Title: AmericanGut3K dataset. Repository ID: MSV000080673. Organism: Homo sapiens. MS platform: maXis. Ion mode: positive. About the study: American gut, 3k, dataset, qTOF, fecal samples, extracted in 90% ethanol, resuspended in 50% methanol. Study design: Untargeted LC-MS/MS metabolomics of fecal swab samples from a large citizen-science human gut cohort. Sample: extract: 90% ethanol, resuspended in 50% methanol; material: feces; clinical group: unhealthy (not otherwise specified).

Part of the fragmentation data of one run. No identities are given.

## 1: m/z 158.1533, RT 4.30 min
mass/charge:
102.986; 106.993; 125.003; 129.074; 130.024; 153.954; 158.155
Abund:
52; 75; 78; 110; 81; 62; 999

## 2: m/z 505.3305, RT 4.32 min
mass/charge:
83.050; 98.077; 100.036; 135.118; 147.115; 174.053; 174.180; 177.115; 187.106; 189.146; 205.054; 210.102; 212.978; 213.101; 217.195; 226.087; 229.109; 234.177; 241.048; 248.987; 323.218; 372.229; 383.097; 390.219; 397.166; 441.297; 444.310; 449.341; 467.293; 471.241; 488.107; 489.166; 502.287; 503.227; 503.319; 505.336
Abund:
66; 72; 78; 60; 40; 42; 52; 98; 42; 64; 62; 60; 52; 44; 46; 44; 48; 66; 50; 48; 52; 72; 46; 62; 68; 68; 46; 44; 76; 42; 42; 50; 52; 62; 283; 999

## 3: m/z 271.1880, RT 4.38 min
mass/charge:
107.083; 123.092; 135.082; 151.141; 159.021; 165.015; 202.217; 216.087; 245.160; 253.170; 271.189
Abund:
60; 42; 62; 42; 143; 82; 66; 64; 62; 49; 999

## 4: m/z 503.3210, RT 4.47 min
mass/charge:
89.059; 117.090; 146.119; 147.053; 187.041; 220.987; 247.091; 255.963; 271.205; 272.207; 283.153; 287.049; 296.031; 330.904; 344.061; 345.132; 349.189; 363.427; 369.232; 376.025; 383.276; 404.102; 405.031; 421.046; 423.514; 430.968; 434.798; 442.298; 444.314; 458.014; 468.256; 484.345; 492.273; 495.303; 501.337; 503.320
Abund:
47; 47; 43; 60; 90; 47; 70; 51; 137; 121; 62; 55; 47; 45; 43; 78; 41; 57; 49; 74; 51; 57; 47; 41; 55; 59; 64; 49; 51; 43; 70; 41; 55; 80; 66; 999

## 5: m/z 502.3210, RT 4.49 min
mass/charge:
121.103; 133.082; 137.097; 147.117; 158.104; 171.140; 173.076; 177.102; 191.141; 197.072; 231.108; 271.208; 302.009; 304.070; 313.128; 320.157; 321.145; 328.176; 337.160; 383.091; 395.259; 401.190; 410.858; 420.296; 424.283; 427.236; 439.014; 439.298; 442.284; 443.299; 444.304; 454.933; 483.365; 485.297; 486.326; 502.319
Abund:
143; 205; 169; 143; 174; 149; 92; 118; 113; 113; 123; 999; 113; 123; 113; 174; 97; 113; 143; 108; 154; 133; 143; 102; 164; 138; 154; 108; 369; 246; 169; 97; 179; 256; 379; 236

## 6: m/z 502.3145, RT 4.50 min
mass/charge:
117.092; 131.082; 133.082; 173.082; 177.108; 180.074; 190.960; 233.178; 242.931; 249.105; 253.199; 269.042; 269.086; 271.208; 354.242; 358.241; 375.207; 381.178; 387.121; 392.018; 409.279; 414.306; 435.197; 438.287; 442.294; 443.302; 444.873; 462.063; 462.974; 465.332; 483.362; 484.292; 499.351; 500.253; 500.337; 500.750
Abund:
500; 357; 884; 342; 357; 542; 471; 328; 328; 328; 314; 342; 371; 328; 314; 342; 314; 342; 514; 456; 456; 371; 314; 456; 999; 942; 357; 414; 471; 371; 514; 414; 399; 428; 314; 328

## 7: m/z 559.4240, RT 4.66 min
mass/charge:
98.068; 99.080; 115.072; 117.089; 120.099; 126.096; 134.090; 136.920; 159.139; 164.035; 175.129; 198.126; 201.014; 206.075; 221.131; 233.129; 233.175; 234.185; 235.204; 279.819; 283.172; 292.216; 328.195; 349.265; 351.219; 351.241; 357.225; 365.007; 417.120; 419.107; 426.323; 462.363; 539.162; 541.382; 542.398; 543.428
Abund:
107; 96; 100; 999; 119; 100; 131; 115; 100; 96; 824; 96; 96; 96; 96; 143; 418; 155; 123; 159; 111; 119; 103; 255; 100; 103; 111; 111; 111; 100; 103; 111; 119; 187; 597; 119

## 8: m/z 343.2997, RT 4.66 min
mass/charge:
137.098; 141.094; 153.091; 167.072; 173.061; 183.135; 185.080; 186.021; 240.231; 241.235; 242.243; 245.069; 245.108; 273.143; 280.800; 312.020; 327.196; 341.117; 341.273
Abund:
88; 85; 79; 94; 97; 53; 112; 62; 999; 256; 82; 71; 56; 82; 47; 85; 91; 65; 65

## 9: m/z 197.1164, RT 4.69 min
mass/charge:
99.090; 110.008; 124.089; 131.952; 132.063; 140.045; 141.073; 156.961; 179.184; 197.117
Abund:
48; 54; 46; 50; 68; 149; 123; 36; 50; 999

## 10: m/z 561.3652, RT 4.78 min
mass/charge:
95.048; 99.077; 113.004; 117.091; 133.089; 163.027; 175.114; 176.139; 201.123; 217.104; 221.108; 222.102; 222.140; 237.128; 241.179; 260.168; 323.132; 331.178; 377.031; 378.999; 443.262; 458.188; 484.965; 513.473; 518.332; 521.245; 523.279; 525.334; 529.620; 534.033; 542.390; 545.344; 552.165; 558.350; 559.375; 561.361
Abund:
113; 56; 62; 104; 107; 62; 56; 84; 59; 59; 68; 70; 62; 82; 62; 79; 62; 68; 59; 59; 65; 96; 73; 93; 93; 84; 79; 70; 79; 62; 68; 59; 107; 68; 68; 999

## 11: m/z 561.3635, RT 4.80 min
mass/charge:
81.072; 89.060; 133.065; 156.174; 171.091; 198.044; 215.044; 238.136; 245.096; 265.126; 283.063; 287.125; 291.224; 293.215; 295.149; 349.255; 416.238; 417.241; 441.197; 442.339; 452.940; 464.216; 495.074; 507.028; 509.276; 519.305; 520.316; 521.294; 530.825; 543.191; 545.056; 553.946; 559.026; 559.830; 561.361
Abund:
65; 88; 85; 91; 65; 102; 79; 102; 60; 77; 97; 62; 62; 74; 77; 68; 62; 62; 65; 57; 48; 57; 54; 97; 77; 77; 74; 68; 111; 51; 102; 71; 45; 65; 999

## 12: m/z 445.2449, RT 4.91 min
mass/charge:
81.071; 118.072; 120.080; 129.052; 156.100; 171.139; 207.139; 215.124; 225.108; 262.070; 286.193; 293.088; 297.132; 297.210; 299.173; 319.123; 323.198; 331.257; 343.041; 349.267; 351.113; 387.234; 394.289; 397.134; 398.195; 409.280; 410.239; 411.287; 421.799; 426.291; 429.296; 441.139; 442.322; 443.249; 443.300; 445.243
Abund:
82; 66; 90; 64; 85; 64; 61; 56; 77; 58; 58; 125; 61; 133; 58; 74; 93; 58; 93; 56; 64; 250; 80; 104; 135; 64; 69; 74; 77; 53; 61; 58; 82; 141; 135; 999

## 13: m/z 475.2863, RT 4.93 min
mass/charge:
123.121; 145.102; 150.027; 154.086; 161.974; 163.015; 171.141; 181.195; 193.049; 207.085; 213.036; 251.135; 267.118; 273.005; 286.007; 287.197; 288.161; 315.191; 385.087; 387.437; 389.127; 399.198; 408.171; 409.297; 412.126; 416.255; 421.077; 430.175; 433.182; 437.107; 451.243; 472.188; 473.165; 473.300; 473.329; 475.286
Abund:
76; 54; 49; 54; 45; 56; 56; 49; 49; 61; 76; 49; 56; 52; 47; 61; 47; 45; 52; 47; 54; 47; 72; 52; 108; 81; 47; 61; 65; 61; 63; 49; 67; 49; 72; 999

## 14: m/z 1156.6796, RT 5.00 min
mass/charge:
173.131; 182.063; 212.165; 214.083; 232.095; 259.111; 271.203; 310.213; 315.137; 323.160; 338.206; 339.169; 352.217; 356.221; 415.250; 425.238; 442.257; 443.247; 488.259; 496.208; 538.332; 539.328; 556.337; 601.351; 628.340; 669.435; 670.418; 704.552; 752.470; 859.508; 909.496; 945.529; 946.546; 947.515; 1007.605; 1156.682
Abund:
127; 90; 456; 132; 140; 95; 90; 116; 97; 90; 142; 92; 100; 108; 90; 319; 113; 171; 198; 119; 380; 206; 435; 269; 140; 332; 179; 132; 140; 198; 92; 187; 221; 113; 95; 999

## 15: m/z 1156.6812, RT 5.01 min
mass/charge:
143.110; 184.172; 204.153; 212.166; 214.083; 215.085; 232.093; 274.141; 327.158; 339.184; 356.219; 372.202; 415.259; 425.246; 428.214; 443.248; 460.286; 466.270; 470.266; 488.274; 489.267; 536.349; 538.336; 556.340; 601.352; 669.413; 670.425; 714.425; 786.440; 800.043; 927.520; 945.549; 1061.541; 1138.616; 1138.668; 1156.693
Abund:
124; 183; 124; 335; 226; 109; 236; 109; 149; 124; 248; 136; 127; 161; 121; 304; 115; 171; 146; 174; 180; 115; 496; 338; 341; 363; 121; 127; 109; 149; 158; 276; 140; 195; 161; 999

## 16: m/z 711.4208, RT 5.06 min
mass/charge:
89.059; 121.058; 133.086; 161.095; 167.084; 170.904; 177.117; 215.177; 221.139; 228.131; 253.146; 262.963; 269.086; 281.197; 320.150; 320.699; 321.173; 371.263; 375.207; 391.131; 393.291; 411.250; 412.257; 413.267; 414.269; 431.276; 432.272; 436.108; 467.001; 605.314; 625.751; 653.429; 667.294; 701.233; 701.926; 709.376
Abund:
226; 70; 65; 106; 91; 70; 197; 65; 65; 99; 80; 70; 70; 91; 135; 78; 75; 135; 67; 73; 78; 298; 202; 999; 267; 195; 83; 73; 73; 67; 60; 70; 65; 197; 75; 148

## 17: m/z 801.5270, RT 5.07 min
mass/charge:
411.250; 412.253; 413.264; 414.271; 799.511; 801.522
Abund:
999; 319; 128; 25; 49; 27

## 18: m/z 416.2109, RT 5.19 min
mass/charge:
83.051; 91.055; 99.988; 101.059; 103.054; 107.082; 109.097; 116.060; 119.084; 120.088; 123.117; 135.080; 137.061; 147.066; 150.042; 161.133; 171.114; 177.092; 211.078; 233.151; 296.829; 337.259; 361.085; 373.131; 391.142; 391.722; 414.348
Abund:
37; 43; 30; 25; 22; 20; 23; 27; 999; 183; 23; 181; 27; 68; 38; 23; 20; 23; 38; 39; 23; 31; 30; 33; 23; 23; 41

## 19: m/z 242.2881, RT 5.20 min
mass/charge:
93.067; 106.035; 129.091; 180.896; 184.201; 200.202; 209.926; 226.208
Abund:
810; 486; 999; 783; 486; 459; 891; 513

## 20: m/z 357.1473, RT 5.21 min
mass/charge:
91.056; 117.054; 131.090; 135.113; 159.114; 169.031; 211.169; 212.921; 269.195; 279.239; 287.149; 323.235; 331.190; 332.166; 332.200; 334.189; 355.243; 355.316; 357.151
Abund:
92; 42; 41; 46; 41; 32; 35; 46; 53; 65; 46; 34; 28; 41; 120; 55; 55; 32; 999

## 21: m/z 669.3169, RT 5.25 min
mass/charge:
103.052; 106.075; 109.969; 125.886; 126.059; 129.069; 131.069; 157.124; 159.107; 199.169; 229.096; 240.984; 254.196; 259.198; 314.086; 331.175; 335.170; 337.167; 342.193; 343.133; 352.365; 357.054; 357.146; 358.149; 359.145; 371.226; 380.204; 423.168; 472.161; 518.968; 526.073; 553.317; 571.350; 622.018; 623.045; 667.515
Abund:
101; 77; 86; 98; 83; 123; 77; 147; 92; 77; 80; 95; 95; 104; 92; 95; 89; 110; 101; 107; 80; 104; 999; 132; 83; 83; 92; 138; 77; 113; 92; 80; 123; 233; 95; 135

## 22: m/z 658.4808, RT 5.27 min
mass/charge:
101.095; 115.075; 117.090; 118.095; 158.076; 175.131; 176.142; 177.149; 221.153; 231.159; 233.172; 234.176; 249.014; 289.165; 291.220; 323.170; 331.159; 349.257; 350.249; 365.166; 403.121; 405.169; 407.297; 408.300; 425.305; 465.345; 484.366; 523.389; 552.002; 588.328; 605.427; 615.884; 634.024; 637.020; 656.342; 658.476
Abund:
83; 70; 999; 56; 36; 803; 116; 36; 56; 57; 454; 63; 34; 57; 123; 44; 34; 66; 34; 79; 34; 34; 67; 37; 67; 105; 36; 82; 36; 40; 38; 40; 36; 59; 62; 135

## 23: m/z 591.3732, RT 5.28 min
mass/charge:
133.088; 140.077; 175.109; 264.034; 275.131; 277.095; 323.261; 329.129; 334.882; 364.081; 393.216; 472.225; 475.111; 500.290; 520.278; 524.643; 542.832; 543.463; 545.369; 549.590; 553.275; 570.026; 589.352; 591.371
Abund:
84; 36; 33; 34; 37; 33; 55; 46; 33; 28; 37; 28; 29; 48; 37; 40; 37; 36; 103; 46; 39; 32; 34; 999

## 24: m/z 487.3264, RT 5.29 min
mass/charge:
89.056; 109.098; 121.100; 130.055; 147.086; 177.112; 191.021; 213.170; 219.168; 227.145; 244.232; 245.189; 280.976; 299.263; 305.175; 310.233; 312.265; 312.385; 313.280; 319.008; 351.228; 387.157; 388.256; 408.220; 417.159; 421.129; 426.104; 431.181; 435.180; 437.193; 439.134; 444.123; 445.105; 449.156; 461.185; 487.323
Abund:
71; 100; 79; 122; 128; 62; 90; 84; 62; 81; 65; 65; 79; 62; 71; 79; 62; 68; 71; 73; 111; 71; 68; 73; 84; 125; 65; 68; 73; 68; 81; 100; 119; 130; 81; 999

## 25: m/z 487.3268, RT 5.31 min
mass/charge:
148.128; 156.013; 173.135; 192.975; 192.998; 214.978; 221.034; 226.986; 229.153; 233.184; 240.993; 248.171; 268.166; 277.006; 285.098; 313.020; 344.831; 367.221; 371.095; 383.097; 385.104; 405.162; 407.160; 419.179; 421.130; 422.121; 426.126; 441.107; 442.200; 444.142; 445.159; 458.197; 463.272; 470.255; 485.279; 487.324
Abund:
137; 73; 76; 73; 76; 82; 73; 88; 94; 100; 103; 109; 97; 82; 79; 76; 121; 82; 73; 146; 182; 76; 106; 279; 176; 76; 94; 97; 94; 106; 143; 88; 118; 76; 91; 999

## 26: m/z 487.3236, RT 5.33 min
mass/charge:
109.100; 123.114; 131.084; 136.079; 143.087; 192.071; 242.965; 274.964; 313.264; 317.268; 339.071; 353.228; 365.158; 383.157; 384.155; 385.145; 388.153; 403.144; 403.171; 414.195; 419.184; 421.140; 422.126; 423.335; 426.131; 437.191; 441.296; 442.208; 443.182; 445.162; 446.288; 451.283; 465.224; 467.357; 478.301; 487.328
Abund:
99; 105; 96; 102; 105; 87; 118; 96; 81; 109; 81; 87; 81; 78; 87; 78; 78; 105; 112; 93; 258; 109; 81; 112; 81; 115; 127; 81; 105; 99; 90; 78; 87; 99; 124; 999

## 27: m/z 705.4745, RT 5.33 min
mass/charge:
121.103; 133.091; 149.131; 153.089; 157.081; 163.149; 177.109; 181.124; 199.146; 203.170; 247.169; 249.180; 257.227; 279.159; 321.238; 343.138; 353.207; 357.153; 357.277; 358.286; 360.305; 369.232; 373.119; 376.291; 405.169; 416.297; 438.363; 490.212; 627.819; 635.894; 646.026; 674.647; 702.116; 703.409; 703.451; 703.505
Abund:
89; 64; 70; 107; 66; 75; 79; 166; 61; 61; 64; 64; 73; 61; 70; 77; 79; 64; 999; 247; 93; 73; 66; 89; 120; 64; 91; 68; 77; 59; 66; 64; 61; 66; 70; 68

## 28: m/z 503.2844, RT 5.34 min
mass/charge:
88.048; 93.069; 121.100; 129.071; 130.054; 132.093; 137.130; 189.167; 199.152; 241.062; 242.284; 247.167; 261.989; 265.183; 275.122; 282.246; 293.275; 309.259; 348.146; 367.222; 413.123; 419.186; 429.214; 435.073; 439.328; 440.148; 457.029; 457.206; 457.281; 458.286; 458.379; 464.078; 486.329; 498.325; 501.287; 503.282
Abund:
26; 29; 23; 28; 21; 19; 28; 18; 18; 18; 38; 23; 26; 19; 37; 23; 19; 20; 23; 19; 20; 20; 19; 24; 32; 33; 22; 20; 125; 80; 25; 21; 23; 22; 59; 999

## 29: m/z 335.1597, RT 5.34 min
mass/charge:
106.035; 123.082; 149.053; 150.069; 163.077; 169.059; 175.113; 197.135; 213.161; 227.049; 236.234; 258.955; 278.251; 279.235; 288.046; 315.177; 319.158; 333.117; 333.196; 333.289; 335.161
Abund:
138; 162; 156; 265; 114; 96; 180; 180; 403; 108; 102; 96; 433; 144; 235; 289; 217; 144; 349; 156; 999

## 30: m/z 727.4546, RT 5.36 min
mass/charge:
89.060; 133.090; 177.124; 178.126; 278.972; 321.279; 326.033; 353.142; 357.148; 358.281; 396.249; 411.309; 411.328; 413.129; 413.264; 414.270; 415.216; 415.280; 416.246; 416.291; 419.270; 428.476; 433.213; 433.243; 433.293; 434.298; 463.247; 469.222; 505.416; 662.793; 673.001; 703.542; 718.799; 721.314; 723.411; 725.347
Abund:
59; 81; 69; 89; 57; 59; 81; 91; 59; 64; 62; 64; 89; 59; 337; 194; 62; 999; 74; 214; 57; 59; 57; 57; 91; 153; 57; 116; 69; 91; 59; 64; 74; 125; 98; 66

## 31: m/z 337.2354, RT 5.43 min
mass/charge:
86.096; 100.077; 137.053; 165.123; 189.056; 207.086; 215.104; 220.146; 229.091; 235.107; 236.240; 237.141; 243.230; 263.195; 273.253; 275.160; 277.136; 317.166; 319.210; 322.251; 335.160; 337.233
Abund:
90; 78; 67; 96; 52; 90; 78; 81; 70; 64; 52; 64; 116; 52; 67; 49; 55; 61; 52; 64; 197; 999

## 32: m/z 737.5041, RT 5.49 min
mass/charge:
172.947; 175.151; 178.096; 195.112; 223.057; 242.239; 243.086; 259.157; 265.160; 341.190; 369.134; 379.180; 389.162; 391.155; 391.210; 404.199; 419.180; 424.182; 465.277; 508.333; 561.849; 563.806; 564.337; 607.119; 634.992; 675.345; 680.308; 700.328; 715.294; 729.334; 731.332; 733.396; 734.472; 735.544; 735.865; 737.512
Abund:
68; 68; 61; 50; 81; 68; 93; 54; 68; 52; 56; 54; 59; 59; 52; 52; 54; 90; 61; 61; 63; 54; 63; 77; 59; 61; 75; 54; 52; 59; 66; 63; 79; 61; 70; 999

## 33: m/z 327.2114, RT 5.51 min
mass/charge:
85.100; 123.080; 154.078; 185.028; 197.149; 199.034; 213.124; 225.071; 230.105; 238.994; 283.193; 284.072; 293.222; 303.078; 303.159; 309.263; 325.175; 327.214
Abund:
78; 71; 57; 62; 62; 57; 40; 45; 43; 69; 48; 64; 71; 57; 69; 40; 43; 999

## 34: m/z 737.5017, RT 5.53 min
mass/charge:
83.997; 121.063; 176.136; 179.096; 184.070; 189.166; 211.145; 234.172; 244.120; 319.241; 336.980; 415.021; 435.143; 443.121; 468.223; 495.108; 509.282; 580.052; 607.301; 609.433; 643.999; 660.360; 680.426; 681.356; 683.375; 706.154; 715.840; 719.554; 729.441; 733.509; 734.412; 734.543; 735.355; 735.439; 735.478; 737.501
Abund:
8; 9; 8; 8; 10; 10; 12; 11; 11; 11; 8; 8; 16; 9; 8; 11; 8; 8; 8; 8; 8; 8; 9; 8; 8; 8; 9; 9; 8; 10; 14; 18; 12; 8; 15; 999

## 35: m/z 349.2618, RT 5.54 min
mass/charge:
77.004; 90.979; 95.084; 107.067; 124.087; 151.147; 155.146; 164.075; 187.150; 199.170; 201.173; 205.086; 207.172; 212.169; 241.135; 271.194; 284.289; 303.270; 331.239; 331.270; 332.266; 347.163; 347.227
Abund:
63; 89; 152; 68; 63; 147; 37; 72; 40; 999; 72; 51; 40; 42; 70; 187; 44; 37; 54; 295; 49; 51; 77

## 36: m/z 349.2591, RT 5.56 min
mass/charge:
81.067; 95.088; 126.057; 129.071; 151.150; 155.141; 177.127; 181.050; 199.169; 200.142; 200.174; 205.100; 209.139; 211.108; 211.174; 211.983; 221.151; 271.184; 276.122; 277.179; 281.162; 291.154; 304.082; 331.271; 332.269; 343.175; 347.180
Abund:
58; 133; 50; 56; 205; 88; 53; 42; 999; 50; 90; 104; 42; 80; 144; 50; 72; 56; 61; 61; 58; 48; 64; 101; 72; 53; 42

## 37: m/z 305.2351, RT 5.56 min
mass/charge:
82.990; 115.052; 129.066; 165.070; 189.156; 199.168; 200.172; 214.130; 227.057; 229.143; 230.070; 230.150; 238.109; 244.170; 245.167; 269.207; 276.147; 303.311
Abund:
111; 59; 76; 121; 94; 999; 73; 132; 76; 83; 87; 108; 59; 520; 101; 111; 121; 87

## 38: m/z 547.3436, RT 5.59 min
mass/charge:
80.949; 133.085; 149.129; 179.108; 183.137; 199.170; 200.171; 201.179; 207.106; 219.127; 277.209; 285.183; 334.935; 359.136; 375.210; 393.212; 399.732; 427.155; 427.240; 441.914; 468.384; 471.257; 473.213; 491.262; 499.094; 499.144; 501.058; 505.315; 527.376; 530.354; 533.364; 536.360; 543.382; 545.320; 545.368; 547.345
Abund:
9; 22; 10; 9; 14; 21; 8; 8; 13; 16; 9; 7; 8; 11; 10; 9; 11; 8; 12; 10; 9; 9; 10; 8; 11; 18; 8; 14; 12; 8; 9; 9; 10; 13; 133; 999

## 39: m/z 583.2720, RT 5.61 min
mass/charge:
89.061; 93.067; 115.075; 133.100; 135.029; 135.111; 145.098; 149.134; 155.139; 171.147; 172.117; 199.169; 201.165; 202.172; 203.167; 233.169; 241.194; 261.189; 269.208; 331.259; 382.760; 437.174; 437.227; 455.982; 461.264; 462.257; 463.231; 464.240; 465.248; 523.259; 524.248; 569.387; 580.335; 580.858; 581.293; 583.276
Abund:
63; 71; 60; 77; 93; 68; 120; 77; 79; 82; 68; 999; 99; 71; 99; 74; 88; 82; 66; 71; 107; 85; 77; 66; 82; 77; 140; 112; 79; 260; 66; 79; 107; 63; 375; 799

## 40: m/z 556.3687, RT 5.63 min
mass/charge:
87.044; 88.050; 99.083; 117.962; 123.111; 145.084; 156.105; 159.120; 186.115; 189.044; 199.170; 201.165; 203.128; 205.199; 210.991; 212.109; 228.203; 233.172; 241.213; 251.952; 285.792; 291.196; 331.188; 335.175; 349.227; 371.155; 385.172; 438.201; 439.212; 461.287; 473.349; 513.188; 513.354; 519.854; 532.037; 556.373
Abund:
558; 200; 91; 113; 188; 116; 85; 88; 113; 69; 623; 72; 75; 72; 113; 81; 66; 78; 85; 78; 75; 63; 66; 94; 63; 72; 144; 69; 63; 135; 85; 116; 110; 100; 128; 999
